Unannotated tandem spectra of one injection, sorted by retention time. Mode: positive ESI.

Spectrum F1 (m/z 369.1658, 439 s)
119.0721: 100; 133.0501: 26; 120.0762: 13; 135.0646: 13; 107.0725: 12; 159.0990: 7; 117.0552: 7; 91.0442: 5; 134.0578: 5; 105.0550: 5; 369.1654: 4; 229.8904: 4; 104.0518: 4; 130.9854: 3; 60.9747: 3; 327.9175: 3; 144.0778: 3; 136.9155: 3; 193.0772: 3; 221.1688: 3; 353.9404: 3; 189.1534: 3; 141.0579: 3; 128.9456: 2; 111.1060: 2; 268.8043: 2; 93.0710: 2; 139.9929: 2; 169.0851: 2; 155.0919: 2; 201.1387: 2; 163.0532: 2; 120.0972: 2; 187.0897: 2; 203.0320: 2; 229.0504: 2.

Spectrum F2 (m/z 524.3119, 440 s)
184.0533: 100; 341.2675: 29; 524.3109: 24; 104.0945: 20; 342.2698: 10; 154.9946: 10; 124.9846: 6; 521.2892: 6; 185.0551: 6; 522.2932: 5; 285.2497: 5; 339.2498: 5; 258.0811: 5; 181.0039: 5; 506.3060: 5; 339.1373: 5; 166.0451: 4; 153.1106: 4; 199.0132: 4; 355.2715: 4; 355.1666: 3; 137.0453: 3; 169.0877: 3; 292.0557: 3; 340.2766: 3; 350.3151: 3; 461.7789: 3; 143.9240: 3; 177.0943: 3; 335.0683: 3; 421.2530: 3; 111.0306: 3; 174.0131: 3; 119.0721: 3; 125.9879: 3; 268.2407: 3.

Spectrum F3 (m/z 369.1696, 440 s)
119.0736: 100; 135.0663: 18; 133.0515: 15; 120.0765: 13; 107.0730: 9; 117.0569: 7; 159.0983: 6; 137.0831: 4; 250.2329: 3; 280.9453: 3; 165.1989: 3; 204.1682: 3; 115.0418: 3; 129.0541: 3; 207.9687: 3; 71.9831: 3; 141.0073: 3; 135.1030: 3; 175.1230: 3; 134.0541: 3; 209.0565: 3; 108.0770: 3; 288.9520: 3; 187.9026: 3; 223.9553: 3; 91.0433: 2; 105.0590: 2; 144.0796: 2; 59.8998: 2; 145.0986: 2; 160.0987: 2; 184.0593: 2; 322.9617: 2; 137.1188: 2.

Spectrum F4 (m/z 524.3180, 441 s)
184.0550: 100; 341.2719: 33; 342.2717: 21; 524.3154: 18; 104.0963: 17; 154.9960: 9; 124.9869: 9; 258.0885: 8; 522.3015: 7; 109.0911: 7; 354.2637: 6; 173.0042: 6; 185.0589: 6; 308.2668: 6; 506.3096: 5; 341.3316: 5; 521.2899: 5; 478.2815: 5; 200.0821: 4; 137.1235: 4; 249.0544: 4; 393.3065: 4; 136.9187: 4; 251.1416: 4; 321.3528: 4; 185.1094: 4; 201.0448: 4; 230.0011: 4; 250.2258: 4; 98.0535: 4; 160.1063: 4; 187.0562: 4; 131.0730: 4; 196.0206: 4; 281.9603: 4; 200.8306: 3.

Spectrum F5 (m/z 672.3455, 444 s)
184.0529: 100; 489.3003: 12; 672.3454: 11; 613.2778: 8; 185.0549: 6; 124.9838: 5; 146.9639: 5; 490.3006: 4; 467.3134: 3; 184.0079: 3; 186.0541: 3; 614.2778: 2; 104.0964: 2; 322.2148: 2.

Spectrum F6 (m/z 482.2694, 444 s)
341.2657: 100; 308.2945: 40; 342.2689: 23; 339.2511: 23; 310.2727: 20; 154.9909: 14; 340.2516: 13; 326.3106: 12; 184.0503: 12; 309.2992: 10; 465.1918: 9; 480.2870: 8; 282.1368: 8; 204.0320: 8; 228.0759: 8; 453.2023: 8; 369.1994: 8; 154.9206: 7; 196.9513: 7; 177.0725: 7; 102.0883: 7; 447.0498: 7; 293.0269: 7; 109.0909: 7; 140.0528: 7; 177.0936: 7; 192.9384: 6; 211.0067: 6; 245.0460: 6; 253.0444: 6; 253.0760: 6; 462.3262: 6; 321.1739: 6; 327.3094: 6; 437.2492: 6; 306.9965: 6.

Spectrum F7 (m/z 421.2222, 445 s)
154.9913: 100; 184.0526: 48; 321.1735: 44; 98.9723: 38; 313.1712: 25; 339.1885: 24; 162.9963: 19; 124.9843: 18; 355.1567: 18; 209.1338: 16; 174.9757: 15; 295.1553: 15; 267.9857: 15; 419.2643: 15; 150.9885: 15; 173.0172: 14; 256.1328: 14; 299.7021: 14; 211.0207: 13; 319.1695: 13; 340.1892: 13; 363.1629: 13; 136.9911: 13; 227.0381: 13; 241.0835: 13; 256.0024: 13; 192.1328: 13; 187.0115: 12; 117.0577: 12; 133.0522: 12; 183.0221: 12; 269.0662: 12; 322.2214: 12; 169.0893: 12; 172.9746: 12; 240.0649: 12.

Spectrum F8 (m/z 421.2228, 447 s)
154.9928: 100; 369.1517: 49; 184.0517: 47; 351.1432: 39; 98.9734: 34; 269.0720: 33; 387.1597: 28; 313.1671: 22; 251.0669: 21; 124.9853: 21; 321.1716: 20; 162.9946: 20; 339.1788: 19; 419.2077: 16; 166.0412: 15; 181.0058: 13; 232.1488: 11; 185.0578: 10; 207.0267: 10; 293.2576: 10; 295.1542: 10; 343.1599: 9; 227.0709: 9; 287.0859: 9; 51.0697: 9; 266.0758: 9; 111.1053: 8; 333.8376: 8; 315.6898: 8; 104.1205: 8; 175.0913: 8; 370.1569: 8; 142.1593: 8; 195.0459: 8; 215.9386: 8; 218.0570: 8.

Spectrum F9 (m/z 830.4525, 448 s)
647.4087: 100; 771.3875: 75; 830.4541: 70; 184.0518: 66; 648.4106: 37; 772.3918: 31; 146.9642: 9; 773.3969: 9; 649.4113: 8; 339.2481: 4; 828.9368: 4; 478.2655: 3; 415.1736: 3; 185.0547: 3; 814.4679: 3; 507.3468: 2; 104.0933: 2; 772.2908: 2; 812.4562: 2; 529.3183: 2; 353.1813: 2; 447.2295: 2; 515.1805: 2; 669.4011: 2; 132.0418: 2; 632.3936: 2; 770.3496: 2.

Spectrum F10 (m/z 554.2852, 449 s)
369.2968: 100; 370.2992: 26; 154.9931: 16; 173.0021: 11; 382.2899: 10; 98.9724: 5; 106.0375: 4; 371.3035: 4; 449.2548: 4; 109.0889: 3; 295.2685: 3; 383.2928: 3; 184.0517: 3; 336.2935: 3; 260.0234: 2.

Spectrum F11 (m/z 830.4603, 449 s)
647.4144: 100; 830.4604: 77; 771.3937: 70; 184.0534: 68; 648.4161: 35; 772.3967: 32; 649.4158: 11; 773.4041: 9; 146.9674: 7; 185.0558: 7; 828.4464: 5; 478.2790: 3; 195.1212: 3; 109.0886: 3; 441.1879: 3; 340.2599: 3; 339.2469: 3; 515.1801: 3; 139.0962: 2; 774.5220: 2; 341.2679: 2; 771.5017: 2; 815.4590: 2; 151.1012: 2; 603.4728: 2; 673.4173: 2.

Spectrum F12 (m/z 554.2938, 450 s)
369.3023: 100; 370.3044: 26; 154.9961: 18; 382.2948: 13; 173.0048: 11; 98.9744: 6; 449.2575: 5; 371.3080: 4; 383.2988: 3; 106.0396: 3; 295.2733: 2; 260.0286: 2.

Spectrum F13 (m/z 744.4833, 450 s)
603.4774: 100; 184.0563: 57; 604.4811: 50; 605.4844: 15; 109.0896: 10; 265.2263: 9; 123.1048: 7; 247.2207: 5; 308.2667: 5; 478.2859: 4; 341.2718: 4; 149.1184: 4; 601.4586: 4; 306.2499: 4; 482.3408: 4; 339.2561: 4; 121.0874: 4; 263.2104: 4; 267.2425: 3; 481.3417: 3; 264.2136: 3; 463.2571: 3; 245.2012: 3; 337.2410: 2; 185.0586: 2; 124.9904: 2; 149.0795: 2; 135.1052: 2; 137.1172: 2; 107.0744: 2; 153.1476: 2; 338.2490: 2; 435.7383: 2; 111.1063: 2; 561.3173: 2.

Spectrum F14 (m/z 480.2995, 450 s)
308.3023: 100; 326.3116: 38; 309.3057: 33; 339.2562: 23; 341.2738: 22; 477.2711: 14; 480.3006: 11; 154.9946: 9; 342.2724: 8; 340.2740: 8; 184.0559: 7; 327.3103: 7; 337.2429: 7; 462.2883: 6; 243.1103: 6; 95.0756: 5; 133.0766: 5; 391.1482: 5; 406.2693: 5; 463.2951: 5; 326.3735: 5; 420.2815: 4; 430.2499: 4; 457.2192: 4; 154.9387: 4; 478.1949: 4; 121.0928: 4; 325.2972: 4; 393.2423: 4; 245.0666: 4; 321.1093: 4; 402.0373: 4; 478.2869: 4; 221.9151: 4; 456.1997: 4; 283.1530: 4.

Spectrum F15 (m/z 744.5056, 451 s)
603.4952: 100; 184.0621: 63; 604.4985: 58; 605.5040: 17; 265.2339: 11; 308.2778: 9; 267.2517: 8; 481.3546: 8; 185.0649: 8; 339.2665: 8; 306.2611: 7; 135.1092: 6; 95.0801: 6; 482.3589: 6; 123.1076: 6; 109.0950: 5; 175.1375: 5; 341.2838: 5; 149.1209: 5; 151.1419: 5; 606.5042: 4; 337.2497: 4; 601.4807: 4; 602.4893: 4; 483.3516: 4; 478.2972: 3; 604.5766: 3; 263.2192: 3; 121.0940: 3; 321.2600: 3; 310.2925: 3; 247.2271: 3; 266.2345: 3; 111.1093: 3; 111.0722: 3; 137.1222: 3.

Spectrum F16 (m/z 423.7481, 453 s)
163.0091: 100; 184.0656: 90; 211.0581: 89; 229.0678: 86; 333.1617: 85; 369.1807: 82; 351.1693: 70; 247.0766: 64; 343.1824: 43; 124.9933: 37; 155.0061: 36; 111.1145: 32; 130.9949: 32; 181.0445: 31; 98.9808: 31; 277.1469: 30; 420.2373: 28; 256.1188: 26; 369.1338: 26; 419.2382: 24; 227.0265: 23; 337.1937: 23; 99.0744: 23; 225.1409: 22; 260.2228: 22; 316.1681: 22; 285.1019: 21; 334.1776: 21; 121.1011: 20; 133.0573: 20; 162.9438: 20; 324.2419: 20; 237.0085: 20; 247.1362: 20; 339.2087: 20; 264.2738: 20.

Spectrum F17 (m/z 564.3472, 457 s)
173.0750: 100; 392.2761: 34; 294.3056: 25; 99.0396: 22; 174.0792: 15; 155.0058: 15; 184.0677: 11; 149.1275: 9; 307.2889: 8; 423.3378: 8; 425.3449: 7; 129.0524: 6; 341.2913: 6; 98.9836: 6; 104.1049: 6; 296.3125: 5; 133.0656: 5; 295.3067: 5; 308.2908: 5; 278.0648: 5; 254.0432: 5; 424.3473: 5; 461.2532: 5; 478.3079: 5; 137.0514: 5; 393.2851: 5; 358.1028: 5; 477.2034: 5; 312.3124: 4; 253.0394: 4; 109.0966: 4; 285.6867: 4; 95.0466: 4; 149.0877: 4; 121.1004: 3; 347.3206: 3.

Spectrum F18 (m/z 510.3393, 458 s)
369.3240: 100; 370.3265: 19; 338.3307: 18; 339.3353: 9; 155.0061: 8; 169.0218: 6; 216.0550: 4; 341.2925: 4; 173.0141: 4; 198.0446: 3; 371.3316: 3; 117.0861: 3; 319.1866: 3; 98.9798: 3; 449.2901: 2; 112.9963: 2; 137.1283: 2; 510.3385: 2; 338.3789: 2.

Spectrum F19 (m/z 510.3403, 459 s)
369.3250: 100; 370.3275: 26; 338.3311: 17; 339.3351: 7; 169.0200: 5; 155.0056: 5; 371.3307: 4; 295.2904: 2; 341.2924: 2.

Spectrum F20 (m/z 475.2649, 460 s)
475.2655: 100; 341.2963: 43; 134.9779: 31; 381.2871: 14; 209.0142: 12; 342.2960: 11; 285.2700: 8; 337.2562: 6; 184.0681: 6; 457.2514: 6; 271.9736: 5; 169.0198: 5; 176.9876: 4; 144.1216: 4; 147.0403: 3; 444.2417: 3; 109.0945: 3; 136.9214: 3; 151.0637: 3; 177.9878: 3; 364.2726: 3; 293.9742: 3; 319.1841: 3; 192.0913: 3; 229.0025: 3; 382.2964: 3; 403.2791: 3; 244.9265: 3; 347.0508: 3; 472.3792: 3; 110.9180: 3; 183.1023: 3; 193.1893: 3; 362.3156: 3; 433.2032: 3; 163.0099: 3.

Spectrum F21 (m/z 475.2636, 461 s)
475.2624: 100; 341.2940: 49; 209.0102: 38; 134.9772: 31; 342.2938: 18; 184.0673: 14; 381.2849: 11; 457.2601: 10; 239.0571: 8; 473.3223: 7; 473.2224: 6; 314.3329: 5; 333.9016: 5; 337.2740: 5; 176.9923: 5; 413.1894: 5; 201.1569: 5; 276.1584: 5; 135.1174: 5; 252.2843: 5; 275.1090: 5; 264.0428: 5; 382.2860: 5; 162.9439: 5; 153.9991: 5; 281.1587: 5; 458.2648: 5; 149.1273: 5; 250.2080: 5; 424.7479: 5; 444.2491: 5; 174.9927: 5; 186.9627: 4; 353.1626: 4; 359.2289: 4; 369.3187: 4.

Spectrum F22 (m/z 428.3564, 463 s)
428.3554: 100; 369.2864: 30; 144.0959: 30; 185.0045: 21; 267.2570: 13; 124.9962: 10; 188.9959: 10; 184.0673: 10; 121.0967: 9; 285.2645: 8; 317.1674: 7; 311.2837: 7; 185.0708: 7; 129.0740: 7; 355.1760: 7; 151.1039: 6; 129.0473: 6; 159.0289: 6; 215.1717: 6; 172.9834: 6; 239.0465: 6; 237.0684: 5; 115.9360: 5; 182.0291: 5; 98.9800: 5; 128.0669: 5; 135.0380: 5; 177.1598: 5; 179.0937: 5; 222.0090: 5; 217.1004: 5; 426.2928: 5; 165.0864: 5; 383.1752: 5; 227.9969: 5; 327.1494: 5.

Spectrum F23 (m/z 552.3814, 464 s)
184.0669: 100; 552.3809: 19; 104.1032: 14; 369.3229: 8; 124.9950: 7; 534.3716: 5; 258.1012: 3; 166.0556: 3; 185.0700: 3.

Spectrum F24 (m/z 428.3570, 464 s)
428.3576: 100; 184.0655: 26; 369.2834: 20; 267.2555: 11; 144.0967: 9; 185.0020: 6; 303.2771: 5; 311.2826: 5; 174.9868: 5; 188.9965: 5; 163.0107: 4; 130.9931: 4; 107.0831: 4; 370.2889: 4; 367.2865: 4; 419.2467: 4; 239.9760: 3; 123.1119: 3; 165.0210: 3; 210.9536: 3; 69.0979: 3; 268.9904: 3; 322.1967: 3; 411.3112: 3; 245.1177: 3; 255.0725: 3; 286.2692: 3; 241.0981: 3; 369.3443: 3; 167.0038: 3; 283.7868: 3; 371.7339: 3; 109.0979: 3; 110.0690: 3; 149.0903: 3; 169.0923: 3.

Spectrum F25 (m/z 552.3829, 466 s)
184.0670: 100; 104.1034: 20; 552.3823: 19; 185.0702: 9; 369.3250: 7; 124.9956: 6; 258.1026: 4; 534.3711: 4; 166.0559: 3; 370.3257: 2; 186.0704: 2.

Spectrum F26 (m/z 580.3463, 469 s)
395.3407: 100; 184.0687: 29; 396.3433: 24; 155.0059: 21; 408.3380: 20; 173.0183: 20; 187.0916: 12; 397.3510: 11; 260.0444: 10; 106.0467: 9; 98.9793: 9; 109.1001: 9; 123.0753: 9; 123.1124: 8; 307.2925: 7; 321.3096: 7; 341.2950: 6; 205.1906: 6; 476.3133: 6; 475.3100: 6; 491.2420: 6; 141.1315: 5; 342.3074: 5; 249.0548: 5; 409.3381: 5; 439.3365: 5; 206.9655: 5; 327.2876: 5; 413.1168: 5; 517.4802: 5; 261.0598: 5; 319.2892: 5; 580.3378: 5; 267.1716: 5; 97.0950: 5; 398.3674: 5.

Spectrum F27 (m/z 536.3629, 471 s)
395.3458: 100; 396.3490: 29; 364.3513: 24; 216.0608: 11; 321.3106: 7; 365.3547: 6; 155.0084: 5; 173.0182: 5; 397.3511: 4; 95.0838: 4; 366.3586: 3; 377.3348: 3; 107.0839: 3; 137.1305: 3; 518.3435: 3; 184.0707: 3; 322.3098: 3; 109.1014: 3; 135.1158: 3; 142.0236: 3; 97.1000: 2; 96.0858: 2; 111.1160: 2; 121.0991: 2; 141.1239: 2; 139.1091: 2.

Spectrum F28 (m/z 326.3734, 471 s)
326.3731: 100; 186.2190: 28; 187.2209: 4; 184.2036: 3; 310.3049: 1; 54.9648: 1; 114.0927: 1; 319.7182: 1; 233.7468: 1; 317.9613: 1; 320.9562: 1; 258.7100: 1; 301.3069: 1; 122.9749: 1; 270.2823: 1; 273.2511: 1; 201.0478: 1; 154.9409: 1; 195.0477: 1; 63.9543: 1; 113.8826: 1; 128.1375: 1; 170.1470: 1; 261.8945: 1; 265.7915: 1; 292.2975: 1; 135.1152: 1; 220.8657: 1.

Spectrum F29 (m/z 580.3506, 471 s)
395.3473: 100; 155.0071: 46; 184.0690: 24; 396.3476: 22; 173.0198: 17; 321.3054: 17; 397.3484: 16; 408.3410: 14; 187.0962: 10; 123.1149: 8; 186.0152: 8; 137.1282: 6; 475.3096: 6; 285.1690: 6; 439.3383: 6; 303.3021: 6; 392.2817: 6; 580.3568: 6; 109.0975: 6; 577.3580: 6; 151.1452: 6; 97.1036: 6; 214.0209: 6; 98.1091: 6; 175.1432: 6; 226.7675: 5; 142.0835: 5; 229.0661: 5; 191.1764: 5; 227.9933: 5; 361.7046: 5; 111.1139: 5; 148.9310: 5; 177.0053: 5; 261.2515: 5; 394.9501: 5.

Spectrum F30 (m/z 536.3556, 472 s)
395.3404: 100; 364.3468: 28; 396.3427: 25; 155.0054: 8; 397.3478: 7; 216.0590: 6; 321.3075: 6; 478.3226: 5; 365.3529: 5; 98.9810: 5; 475.3116: 4; 506.3433: 4; 198.0480: 3; 95.0825: 3; 504.3309: 3; 109.0965: 3; 536.3547: 3; 184.0678: 3; 149.1273: 3; 121.0945: 3; 123.1128: 3; 339.2133: 3; 395.3911: 3; 97.0984: 3; 267.0813: 2; 111.1134: 2; 219.2018: 2; 193.1875: 2; 319.2928: 2; 237.1780: 2; 307.2560: 2; 145.1004: 2; 285.1677: 2; 142.1166: 2; 141.1224: 2.

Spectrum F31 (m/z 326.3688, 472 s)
326.3687: 100; 186.2160: 32; 187.2179: 4; 184.2019: 3; 266.9492: 1; 188.2243: 1; 185.2017: 1; 310.3088: 1; 121.1177: 1; 128.9583: 1; 230.0842: 1; 242.0053: 1; 296.6835: 1.

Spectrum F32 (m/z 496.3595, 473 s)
184.0689: 100; 98.9841: 20; 285.1651: 19; 104.1046: 18; 251.0840: 18; 267.1562: 17; 155.0037: 17; 322.3379: 16; 354.2048: 14; 454.3121: 13; 271.1977: 13; 339.2161: 12; 303.0304: 12; 255.1635: 12; 494.2850: 12; 282.0139: 11; 478.3103: 11; 294.1008: 11; 156.9578: 11; 227.1746: 10; 313.2704: 10; 251.1198: 10; 265.0398: 10; 363.2437: 10; 373.2140: 10; 195.0978: 10; 348.1927: 10; 351.1365: 10; 132.0054: 10; 303.1730: 10; 49.9369: 10; 241.0970: 10; 244.9953: 9; 308.9237: 9; 159.0280: 9; 185.0742: 9.

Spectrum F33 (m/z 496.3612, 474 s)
184.0697: 100; 285.1653: 23; 267.1571: 21; 303.1777: 18; 479.3210: 14; 246.9469: 11; 322.3380: 11; 236.0192: 11; 212.9898: 10; 147.0550: 10; 312.3254: 9; 124.9949: 9; 268.1555: 9; 381.1638: 9; 441.7829: 9; 420.3005: 9; 151.1446: 9; 222.1723: 9; 339.1857: 9; 392.0940: 8; 419.2254: 8; 372.2355: 8; 150.1248: 8; 155.0031: 8; 173.0166: 8; 324.3432: 8; 325.1211: 8; 124.8540: 8; 277.0159: 8; 322.3723: 8; 379.2246: 8; 139.0252: 8; 190.9555: 8; 202.8501: 8; 98.9798: 8; 233.1423: 8.

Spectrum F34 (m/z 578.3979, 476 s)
184.0674: 100; 578.3972: 20; 104.1029: 18; 395.3382: 9; 185.0708: 7; 124.9944: 5; 396.3404: 5; 560.3868: 5; 258.1014: 4; 166.0566: 4; 105.1068: 3; 186.0740: 3; 285.1671: 3; 211.0585: 2; 303.1810: 2; 575.3962: 2; 121.0973: 2; 163.0125: 2; 502.3024: 2; 267.1520: 2.

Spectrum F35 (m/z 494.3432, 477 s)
322.3358: 100; 340.3456: 26; 323.3381: 26; 494.3422: 13; 155.0056: 12; 341.3476: 8; 476.3329: 8; 184.0667: 6; 420.3080: 6; 142.0234: 4; 477.3339: 3; 324.3415: 3; 421.3101: 2; 98.9800: 2.

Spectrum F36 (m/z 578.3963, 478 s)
184.0668: 100; 104.1029: 23; 578.3965: 19; 185.0699: 17; 395.3371: 15; 124.9939: 11; 155.0068: 9; 560.3853: 6; 258.1004: 5; 339.2017: 5; 478.3034: 5; 129.0501: 4; 111.0452: 4; 501.3173: 4; 173.0136: 3; 505.3199: 3; 321.2063: 3; 137.0568: 3; 408.3317: 3; 439.3318: 3; 119.8427: 3; 338.2059: 3; 185.0025: 3; 221.0465: 3; 365.2444: 3; 561.3879: 3; 111.0704: 3; 471.2328: 3; 204.0623: 3; 560.5302: 2; 464.4357: 2; 219.2063: 2; 90.9805: 2; 163.0096: 2; 193.1442: 2; 115.9601: 2.

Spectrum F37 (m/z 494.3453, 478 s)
322.3369: 100; 323.3395: 25; 340.3461: 25; 494.3441: 11; 155.0050: 9; 476.3345: 7; 341.3498: 7; 420.3105: 6; 184.0675: 3; 324.3426: 3; 98.9809: 3.

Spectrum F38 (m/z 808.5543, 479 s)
184.0674: 100; 146.9768: 14; 808.5543: 11; 749.4828: 9; 625.4932: 8; 806.5295: 4; 185.0702: 4; 603.5133: 4; 626.4984: 4; 750.4843: 3.

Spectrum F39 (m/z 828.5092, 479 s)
184.0681: 100; 828.5098: 16; 185.0700: 8; 645.4501: 4; 769.4365: 3; 339.2784: 3; 814.5197: 2; 646.4469: 2; 426.1980: 2; 810.5049: 2.

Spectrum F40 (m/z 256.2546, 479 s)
256.2557: 100; 130.1203: 12; 172.1595: 8; 97.1059: 8; 125.0180: 8; 157.9719: 8; 128.9444: 8; 186.1756: 8; 111.1126: 7; 116.1081: 7; 118.9656: 7; 129.9621: 7; 144.1310: 7; 195.1638: 7; 213.1574: 7; 110.1050: 7; 148.9673: 7; 150.1268: 7; 187.1388: 7; 102.0888: 7; 149.9369: 7; 111.0393: 6; 175.0271: 6; 226.2461: 6; 166.9771: 6; 167.9784: 6; 191.9667: 6; 220.8699: 6; 135.9659: 6; 156.0884: 6; 164.9704: 6; 175.9804: 6; 238.2470: 6; 147.9549: 6; 158.9870: 6; 103.9346: 5.

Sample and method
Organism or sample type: Homo sapiens
MS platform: maXis
Preparation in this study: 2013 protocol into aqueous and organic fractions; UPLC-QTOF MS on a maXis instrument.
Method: organic extract, maXis
Material: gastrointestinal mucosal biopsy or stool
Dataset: Human dataset
Repository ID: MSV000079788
